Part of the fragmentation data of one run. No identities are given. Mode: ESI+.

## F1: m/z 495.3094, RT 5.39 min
131.0825	7
173.1077	7
210.1302	7
226.1177	7
263.1886	7
321.1747	7
403.2363	8
479.3169	8
493.2898	18
495.3084	100

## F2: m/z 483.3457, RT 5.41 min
159.1181	9
161.0596	5
240.1430	5
293.2146	6
395.0847	5
402.2255	8
466.3322	11
481.2849	7
481.3224	9
483.3442	100

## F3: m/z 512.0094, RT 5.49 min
130.0407	15
166.0199	16
201.9938	77
203.9912	66
205.9871	23
381.9709	64
383.9674	100
384.9656	15
385.9631	53
512.0062	18

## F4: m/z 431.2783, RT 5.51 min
311.1994	15
361.2400	12
377.1002	14
411.2860	13
412.2860	11
428.2348	11
429.2228	12
429.2635	35
429.2967	16
431.2766	100

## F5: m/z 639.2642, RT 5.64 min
209.0823	7
271.1682	10
281.0990	27
282.1013	9
295.1123	22
367.1423	16
381.1582	9
453.1681	10
467.1876	13
639.2614	100

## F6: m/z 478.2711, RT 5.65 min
173.1314	14
189.1919	11
225.2177	9
237.1056	10
281.0660	11
401.2244	13
439.3262	13
442.2911	12
458.3280	11
478.2681	100

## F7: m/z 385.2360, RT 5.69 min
162.0159	28
173.1378	14
210.1560	12
251.0951	11
319.2229	14
321.2407	18
367.2674	20
369.1738	12
383.2240	32
385.2341	100

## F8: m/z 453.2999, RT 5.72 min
119.0860	12
159.1105	11
171.1185	10
241.1542	14
253.2078	10
263.1722	11
355.2239	18
437.2902	11
451.2786	15
453.2943	100

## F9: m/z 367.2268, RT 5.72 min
73.8797	5
129.0713	5
137.0645	6
295.2186	5
349.1420	7
349.2134	8
365.1345	100
365.2181	11
365.2636	5
367.2244	27

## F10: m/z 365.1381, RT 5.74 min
133.0678	4
153.1352	4
171.1129	5
291.1990	4
292.1337	4
299.1946	4
327.2108	4
362.2414	5
363.2493	22
365.1343	100

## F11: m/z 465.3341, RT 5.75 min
155.1051	17
241.1960	9
277.2138	16
333.1795	10
339.2047	7
366.2049	8
387.2402	7
429.2774	9
463.2586	14
465.3305	100

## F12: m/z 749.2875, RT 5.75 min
365.1347	20
385.2287	20
387.2484	100
388.2539	38
403.2449	48
404.2532	23
407.2417	20
409.2914	23
435.2092	19
749.2833	60

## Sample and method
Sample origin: Cyanobacteria
MS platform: maXis
Preparation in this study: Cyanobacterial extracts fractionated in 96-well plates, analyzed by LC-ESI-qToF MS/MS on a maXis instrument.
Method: LC-ESI-qToF MS/MS, maXis
Data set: Cyanobacteria
Accession: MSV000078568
